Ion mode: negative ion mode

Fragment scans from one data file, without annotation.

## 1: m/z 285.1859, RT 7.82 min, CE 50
285.1860:100
285.2073:1

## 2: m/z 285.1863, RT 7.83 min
211.1355:2
235.0615:2
256.0634:2
261.0388:3
269.1786:2
276.7350:2
279.1132:56
280.1179:13
285.1862:100

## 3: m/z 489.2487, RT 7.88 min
489.2487:100

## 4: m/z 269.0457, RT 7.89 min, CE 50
117.0345:8
269.0457:100

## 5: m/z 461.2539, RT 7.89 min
269.0458:100
270.0477:27

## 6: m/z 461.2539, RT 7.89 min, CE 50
85.0283:1
461.2538:100

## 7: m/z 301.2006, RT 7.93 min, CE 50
121.1022:9
141.0906:8
171.1031:16
183.1051:13
199.1005:6
201.1110:11
203.1801:9
283.1876:15
301.2009:100

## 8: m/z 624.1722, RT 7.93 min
624.1717:100

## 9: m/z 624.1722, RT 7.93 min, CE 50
164.0476:3
205.0501:17
212.0714:12
223.0603:3
256.0619:3
624.1716:100

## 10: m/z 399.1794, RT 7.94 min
263.0232:64
264.0266:7
265.0191:3
331.1917:100
332.1955:22
333.1991:4

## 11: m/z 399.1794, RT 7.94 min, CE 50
255.1756:6
331.1908:100
332.1925:16
369.0611:4
384.0860:31
385.0884:5
399.1791:40

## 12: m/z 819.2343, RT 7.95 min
819.2336:100

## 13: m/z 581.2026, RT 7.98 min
581.2031:100

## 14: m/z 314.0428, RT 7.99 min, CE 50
161.0258:7
162.0274:4
227.0347:9
271.0242:22
285.0400:8
299.0199:100
300.0266:16
314.0429:20

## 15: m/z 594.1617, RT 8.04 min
594.1604:100

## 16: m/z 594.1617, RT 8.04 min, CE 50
160.0137:6
175.0396:15
193.0535:2
212.0712:16
256.0612:5
594.1628:100

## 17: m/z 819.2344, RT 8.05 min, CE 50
160.0196:5
175.0394:100
176.0422:25
193.0508:13
194.0531:6
541.1514:5
601.1741:4
819.2341:89

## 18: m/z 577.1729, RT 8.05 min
577.1711:100

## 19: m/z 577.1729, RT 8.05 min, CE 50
164.0470:6
208.0370:20
223.0608:49
224.0636:5
279.0664:5
309.1128:13
353.1025:100
354.1067:20
577.1709:45

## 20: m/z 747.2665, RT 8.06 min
747.2670:100

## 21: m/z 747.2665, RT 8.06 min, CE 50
119.0503:15
145.0274:6
145.0417:5
150.0326:5
151.0385:5
163.0393:28
164.0423:5
165.0552:36
166.0284:5
179.0751:12
180.0401:7
181.0531:5
195.0715:10
551.2004:5
747.2673:100

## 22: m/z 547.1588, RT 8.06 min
547.1595:100

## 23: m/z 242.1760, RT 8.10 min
242.1760:100

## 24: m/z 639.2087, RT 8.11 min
639.2096:100

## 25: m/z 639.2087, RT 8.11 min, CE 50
145.0645:3
150.0318:4
163.0449:4
164.0437:5
165.0536:6
165.0608:4
180.0449:5
195.0697:9
223.0594:11
224.0619:3
279.0856:3
442.1263:6
443.1343:100
444.1372:28
445.1451:3
497.1461:4
621.2003:6
639.2098:41

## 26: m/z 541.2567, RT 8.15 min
413.1241:100
414.1274:23
415.1302:4
435.1073:5
473.1454:4

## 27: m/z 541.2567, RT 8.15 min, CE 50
128.0383:19
171.0790:47
215.0694:19
325.1827:19
326.1866:18
412.2200:11
413.2159:12
523.2527:11
524.2493:7
541.2601:100

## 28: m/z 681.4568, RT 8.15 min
329.2338:100
330.2369:18
397.2208:3
525.1404:17
526.1439:5

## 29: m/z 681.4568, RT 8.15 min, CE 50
211.1325:7
221.1163:11
233.0964:7
233.1168:41
251.1253:21
329.2292:33
329.2370:23
330.2385:20
351.2138:72
351.2293:10
352.2214:9
681.4566:100

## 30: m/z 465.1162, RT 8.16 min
443.1348:100
444.1378:26
445.1395:5

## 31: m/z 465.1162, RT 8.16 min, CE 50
141.0320:3
145.0311:5
185.0210:3
190.0662:3
450.0889:14
450.0981:15
451.0938:7
465.1167:100

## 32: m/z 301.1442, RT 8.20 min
301.1440:100

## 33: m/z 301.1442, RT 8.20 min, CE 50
215.0695:3
216.0762:3
301.1448:100

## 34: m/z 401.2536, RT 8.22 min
397.2208:100
398.2232:12

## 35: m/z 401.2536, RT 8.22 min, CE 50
59.0127:17
195.1413:13
203.1494:10
211.1684:11
221.1553:16
227.1667:12
239.1655:98
240.1701:12
255.1610:13
321.2447:21
329.2293:35
330.2433:8
357.2650:100
358.2660:18
358.2756:33
359.2661:12
401.2543:85

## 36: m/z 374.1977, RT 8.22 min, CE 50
98.0001:3
98.0253:3
344.1877:26
374.1985:100

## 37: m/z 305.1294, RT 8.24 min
305.1297:100

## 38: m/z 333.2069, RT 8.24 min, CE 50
333.2068:100

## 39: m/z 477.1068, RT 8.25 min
477.1027:100

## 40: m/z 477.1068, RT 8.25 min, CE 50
137.0240:12
152.0105:24
339.0727:22
357.0843:17
443.1323:15
477.1049:100

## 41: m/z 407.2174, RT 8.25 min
330.2097:4
333.2072:100
334.2103:22

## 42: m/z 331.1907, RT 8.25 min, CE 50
215.1084:1
243.1017:2
331.1925:100

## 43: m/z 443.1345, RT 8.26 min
443.1347:100

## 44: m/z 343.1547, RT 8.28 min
341.1514:2
343.1552:100

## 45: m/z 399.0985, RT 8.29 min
397.0973:2
399.0963:100

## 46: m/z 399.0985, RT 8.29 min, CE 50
59.0135:6
96.9597:4
241.0044:4
399.0970:100

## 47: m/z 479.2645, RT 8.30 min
479.2655:100

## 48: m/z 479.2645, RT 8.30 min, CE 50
44.9971:100
387.0856:13
411.0752:23
479.2694:24

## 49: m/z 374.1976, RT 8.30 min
331.1913:100
332.1954:22

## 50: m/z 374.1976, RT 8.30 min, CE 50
96.0086:1
330.2128:1
344.1873:32
345.1915:3
374.1968:100

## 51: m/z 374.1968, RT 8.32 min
255.2329:6
269.1181:3
327.2176:6
329.1755:8
329.2332:5
331.1914:55
332.1949:11
333.2072:5
335.1398:100
336.1442:20
337.1453:3
341.1398:4
343.1555:5
345.1699:8
347.1855:5
353.1028:5
374.1972:22
